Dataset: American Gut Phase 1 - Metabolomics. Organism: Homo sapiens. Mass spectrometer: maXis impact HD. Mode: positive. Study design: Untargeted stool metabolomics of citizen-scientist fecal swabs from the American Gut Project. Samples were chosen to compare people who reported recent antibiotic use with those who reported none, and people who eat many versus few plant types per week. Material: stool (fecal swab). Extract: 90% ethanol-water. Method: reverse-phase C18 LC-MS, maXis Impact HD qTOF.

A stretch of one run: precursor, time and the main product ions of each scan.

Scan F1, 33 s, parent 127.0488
84.043; 4.8
84.958; 40.8
102.967; 11.6
109.038; 5.6
127.049; 100.0

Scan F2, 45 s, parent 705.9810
84.078; 9.6
84.914; 11.7
153.041; 10.2
249.984; 9.0
601.965; 9.6
602.021; 32.1
615.965; 12.0
644.008; 100.0
645.013; 18.6
705.985; 60.1

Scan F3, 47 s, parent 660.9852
151.045; 74.2
382.951; 64.5
427.504; 90.3
516.941; 90.3
579.866; 96.8
590.716; 74.2
613.043; 87.1
622.028; 64.5
642.516; 100.0
657.956; 77.4

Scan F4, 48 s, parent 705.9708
231.022; 6.4
254.927; 6.2
518.006; 7.9
538.197; 5.9
559.450; 7.0
602.022; 15.0
617.979; 7.9
644.008; 100.0
645.021; 22.2
646.005; 17.8

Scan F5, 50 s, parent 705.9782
87.096; 7.0
296.958; 6.5
351.956; 8.7
602.016; 15.4
644.011; 100.0
645.009; 11.5
649.669; 8.5
685.978; 12.4
688.992; 6.7
705.981; 71.7

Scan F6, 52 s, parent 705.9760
86.086; 5.6
254.925; 6.4
350.881; 5.6
602.020; 9.8
644.010; 100.0
645.005; 17.5
646.046; 4.9
658.985; 3.9
685.989; 6.6
705.984; 61.1

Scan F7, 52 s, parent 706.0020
84.077; 7.4
212.918; 7.4
311.943; 7.4
460.838; 8.5
517.995; 11.8
581.979; 9.7
602.025; 14.7
605.168; 11.8
644.012; 100.0
645.011; 17.9

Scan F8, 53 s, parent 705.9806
84.079; 4.4
429.918; 4.7
582.014; 5.4
602.041; 9.3
606.784; 5.6
622.021; 8.1
644.013; 100.0
645.022; 21.7
685.972; 7.1
705.984; 70.4

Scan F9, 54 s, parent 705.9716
254.927; 6.4
309.951; 6.6
336.944; 8.9
582.036; 8.7
583.028; 6.6
602.024; 23.1
603.990; 8.2
644.012; 100.0
645.014; 6.4
646.021; 9.1

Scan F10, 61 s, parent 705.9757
394.951; 10.5
511.061; 9.8
538.015; 10.1
562.011; 16.3
602.026; 50.6
603.025; 15.4
643.948; 17.0
644.008; 100.0
645.002; 9.1
705.985; 82.0

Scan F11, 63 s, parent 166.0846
84.960; 5.5
118.949; 5.4
120.079; 100.0
121.082; 5.2
125.985; 21.0
136.967; 6.1
143.995; 4.1
149.056; 6.2
149.092; 3.9
166.083; 52.1

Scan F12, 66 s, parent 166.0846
84.960; 13.6
102.972; 3.2
103.052; 7.3
120.080; 100.0
121.083; 4.9
131.048; 3.5
136.957; 4.1
149.060; 11.1
162.009; 3.5
166.085; 52.6

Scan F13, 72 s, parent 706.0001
84.960; 9.4
163.088; 9.4
374.959; 8.8
453.998; 9.1
498.970; 7.6
582.030; 10.9
602.022; 22.5
603.030; 10.3
644.011; 100.0
685.975; 14.6

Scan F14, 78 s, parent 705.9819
352.946; 8.0
435.979; 8.8
542.053; 7.7
602.020; 17.9
644.009; 98.6
645.015; 25.4
662.634; 8.5
685.980; 28.8
686.970; 7.7
705.982; 100.0

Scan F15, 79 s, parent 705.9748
84.081; 5.1
84.960; 6.0
455.984; 5.6
457.976; 5.9
582.010; 6.0
602.029; 10.9
640.849; 4.8
644.017; 100.0
645.024; 9.2
705.982; 49.9

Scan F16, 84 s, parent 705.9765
103.053; 8.1
247.903; 8.3
393.974; 11.0
517.990; 7.0
582.009; 19.5
584.050; 7.5
602.030; 15.7
644.009; 90.7
645.018; 12.8
705.982; 100.0

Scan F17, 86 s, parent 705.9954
84.911; 11.1
84.960; 16.4
456.954; 12.4
518.007; 10.5
569.468; 9.9
590.981; 10.5
602.013; 19.2
602.081; 8.7
644.014; 100.0
645.021; 10.2

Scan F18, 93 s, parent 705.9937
227.894; 9.4
270.003; 9.7
595.085; 9.4
602.025; 26.0
639.985; 10.0
644.012; 100.0
645.004; 11.5
668.110; 10.0
685.975; 13.6
686.974; 15.0

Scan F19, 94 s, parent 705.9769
80.945; 4.6
290.015; 5.1
444.762; 5.3
602.006; 11.5
602.042; 7.6
612.994; 5.3
644.007; 100.0
645.012; 7.8
703.983; 6.5
705.982; 67.7

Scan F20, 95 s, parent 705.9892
84.910; 8.3
115.034; 6.8
405.997; 6.2
520.030; 7.7
538.019; 7.3
582.017; 7.5
602.019; 18.8
644.009; 100.0
645.014; 23.5
685.980; 6.4

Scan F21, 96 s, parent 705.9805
254.926; 7.9
278.982; 6.6
287.887; 5.3
453.974; 5.5
520.012; 5.1
602.022; 15.0
644.008; 100.0
645.008; 13.5
677.980; 5.3
705.982; 64.1

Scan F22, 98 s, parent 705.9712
301.312; 12.3
373.317; 9.9
455.984; 10.4
573.979; 11.7
581.997; 8.9
602.022; 25.3
603.016; 8.9
644.008; 100.0
645.012; 22.7
705.978; 97.4

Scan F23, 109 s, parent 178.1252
90.944; 4.5
91.051; 8.5
113.021; 5.7
119.045; 22.4
119.078; 4.2
120.979; 4.7
148.970; 4.3
178.123; 100.0

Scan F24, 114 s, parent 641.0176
204.978; 20.5
243.945; 20.5
318.716; 18.8
319.052; 23.8
417.995; 23.8
503.425; 21.3
521.058; 19.7
594.880; 27.9
602.026; 63.9
641.009; 100.0

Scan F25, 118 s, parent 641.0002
129.053; 61.7
323.941; 68.1
360.996; 70.2
375.876; 76.6
436.936; 74.5
455.977; 80.9
498.669; 100.0
540.433; 63.8
602.019; 85.1
603.031; 100.0

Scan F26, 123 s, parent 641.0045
209.870; 28.4
356.945; 34.1
366.972; 28.4
373.965; 55.7
496.440; 38.6
518.010; 36.4
545.955; 29.5
602.026; 52.3
603.026; 46.6
641.001; 100.0

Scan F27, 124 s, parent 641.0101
238.946; 26.7
242.923; 26.7
311.957; 53.3
501.992; 34.4
508.246; 31.1
525.933; 42.2
583.054; 30.0
587.967; 35.5
602.031; 85.5
641.011; 100.0

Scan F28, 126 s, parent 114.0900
90.947; 6.1
97.012; 4.7
100.942; 3.3
104.030; 5.3
114.090; 100.0

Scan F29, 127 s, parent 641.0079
269.933; 78.4
304.893; 91.9
331.950; 89.2
332.931; 89.2
391.814; 83.8
466.382; 70.3
537.999; 70.3
582.020; 78.4
602.009; 91.9
622.043; 100.0

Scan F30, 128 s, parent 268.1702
136.061; 21.6
145.064; 100.0
164.067; 38.8
178.090; 40.5
180.105; 22.4
190.086; 76.7
203.966; 28.4
225.090; 23.3
225.118; 22.4
266.136; 25.0

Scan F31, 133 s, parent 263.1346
84.042; 12.2
85.044; 13.8
133.105; 13.8
176.981; 10.2
191.024; 11.0
231.016; 18.3
245.123; 12.6
261.079; 8.9
261.127; 100.0
263.136; 67.1

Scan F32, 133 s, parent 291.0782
107.067; 8.8
219.975; 7.6
229.117; 7.3
252.044; 14.8
254.054; 10.3
265.079; 11.8
274.924; 6.9
289.088; 100.0
289.132; 13.0
291.080; 34.7

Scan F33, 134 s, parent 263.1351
79.053; 14.1
95.083; 13.7
121.075; 15.6
122.093; 12.7
205.084; 24.5
223.016; 14.1
236.062; 17.9
257.973; 13.2
261.129; 100.0
263.133; 49.1

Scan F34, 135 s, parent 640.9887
250.935; 19.5
270.012; 20.7
293.057; 18.3
412.960; 17.2
438.797; 20.7
453.947; 21.9
501.947; 16.6
542.002; 20.1
602.020; 100.0
622.039; 26.0

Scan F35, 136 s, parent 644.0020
146.022; 3.5
327.286; 3.8
355.022; 3.8
386.274; 3.5
576.570; 4.3
602.023; 15.7
641.004; 14.5
641.502; 13.9
642.010; 5.5
644.009; 100.0

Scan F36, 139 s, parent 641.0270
200.981; 60.5
301.934; 62.8
414.447; 72.1
450.481; 79.1
552.015; 62.8
554.743; 74.4
602.007; 100.0
602.052; 86.1
617.951; 65.1
622.034; 62.8

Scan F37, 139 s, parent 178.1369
91.053; 76.4
97.988; 79.4
116.056; 52.9
119.042; 100.0
130.998; 76.4
136.945; 73.5
155.975; 64.7
160.095; 79.4
160.985; 94.1

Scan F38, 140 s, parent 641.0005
171.075; 15.8
226.911; 16.9
226.978; 17.5
234.952; 16.9
251.023; 18.1
337.958; 19.2
455.992; 17.5
562.004; 19.2
602.014; 31.6
641.005; 100.0

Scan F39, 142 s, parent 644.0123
351.791; 5.9
377.947; 5.6
440.073; 6.7
602.019; 22.6
603.037; 5.7
625.697; 5.6
641.007; 49.9
641.508; 6.5
642.004; 6.4
644.013; 100.0

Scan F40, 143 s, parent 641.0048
252.143; 16.4
453.230; 25.4
455.973; 21.7
487.194; 22.2
524.784; 14.8
562.948; 21.7
602.024; 35.4
614.842; 15.9
637.966; 17.5
641.003; 100.0

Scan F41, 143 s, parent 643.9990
284.132; 5.3
437.022; 5.1
563.248; 5.3
602.020; 13.0
622.037; 5.6
640.583; 5.4
640.998; 36.3
641.496; 5.3
642.000; 6.4
644.007; 100.0

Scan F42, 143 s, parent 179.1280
84.956; 24.3
115.996; 16.8
119.048; 100.0
120.053; 45.8
133.100; 20.6
179.125; 39.3

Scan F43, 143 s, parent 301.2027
89.058; 35.6
133.085; 22.3
177.110; 15.9
195.120; 6.9
197.130; 3.9
198.254; 4.6
221.131; 5.1
222.131; 4.2
283.176; 100.0
284.181; 12.0

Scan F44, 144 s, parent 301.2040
89.058; 24.0
133.085; 28.2
177.111; 15.1
178.121; 3.1
283.173; 100.0
284.177; 8.1

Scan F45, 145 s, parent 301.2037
89.060; 42.2
119.084; 3.4
133.084; 30.2
135.115; 3.4
177.110; 23.5
234.964; 5.3
250.071; 3.7
276.873; 3.5
283.173; 100.0
284.176; 10.6

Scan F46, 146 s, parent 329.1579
87.043; 9.3
103.037; 100.0
103.074; 8.6
104.041; 13.9
119.069; 14.1
163.094; 12.5
191.090; 13.5
265.129; 72.6
266.128; 15.8
311.132; 56.2

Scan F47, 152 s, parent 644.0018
317.988; 7.5
443.960; 6.0
562.016; 6.6
602.016; 12.6
637.974; 6.4
640.998; 17.3
641.192; 5.8
641.754; 7.8
641.996; 6.6
644.010; 100.0

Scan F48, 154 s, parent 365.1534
177.021; 4.6
268.054; 3.2
305.157; 16.8
306.159; 9.7
363.162; 100.0
365.159; 22.7

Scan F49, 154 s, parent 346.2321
89.058; 56.7
91.074; 4.2
133.085; 57.8
134.087; 7.5
177.111; 11.9
221.142; 4.8
283.177; 4.4
327.200; 100.0
328.205; 47.6
329.207; 7.1

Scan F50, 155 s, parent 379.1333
207.054; 3.3
261.131; 5.8
319.134; 10.1
377.095; 4.5
377.141; 100.0
379.131; 13.3

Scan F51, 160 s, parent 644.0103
339.052; 3.4
341.234; 3.6
359.085; 4.4
596.041; 4.2
602.019; 3.8
640.918; 3.8
641.008; 31.0
641.495; 5.1
641.992; 5.3
644.013; 100.0

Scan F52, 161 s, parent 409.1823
197.119; 8.9
289.213; 8.6
337.970; 9.8
342.885; 7.7
343.131; 8.3
346.043; 9.8
393.181; 7.7
407.144; 10.4
407.186; 18.4
409.183; 100.0

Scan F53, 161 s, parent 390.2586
89.059; 36.1
133.085; 24.2
177.111; 22.9
265.162; 3.6
283.175; 4.8
327.204; 3.5
371.226; 100.0
372.231; 21.4
373.235; 4.8
388.255; 17.2

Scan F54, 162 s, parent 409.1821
349.182; 10.1
350.180; 3.4
407.190; 100.0
409.180; 7.3

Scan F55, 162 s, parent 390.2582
89.058; 25.2
133.086; 33.6
177.112; 26.1
221.136; 7.0
283.172; 4.8
371.226; 100.0
372.230; 16.5
373.229; 6.5
388.251; 17.7

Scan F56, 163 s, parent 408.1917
159.003; 3.2
159.161; 3.3
195.988; 3.7
290.932; 4.1
349.184; 64.9
350.187; 12.0
351.206; 3.1
363.887; 4.1
383.152; 4.2
408.189; 100.0

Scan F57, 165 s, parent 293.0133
109.099; 4.8
124.989; 4.2
139.078; 6.2
140.003; 4.8
156.007; 5.4
208.121; 5.2
237.077; 5.6
251.064; 5.8
290.127; 4.6
293.011; 100.0

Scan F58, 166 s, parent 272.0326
92.049; 11.1
108.043; 11.9
116.026; 3.3
156.010; 100.0
157.013; 6.3
158.007; 3.1
272.032; 5.1

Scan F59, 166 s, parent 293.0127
86.099; 6.5
238.098; 4.1
286.770; 5.9
293.012; 100.0

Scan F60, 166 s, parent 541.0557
108.045; 3.8
156.010; 43.5
227.107; 3.9
271.030; 100.0
272.028; 7.8
273.028; 10.3
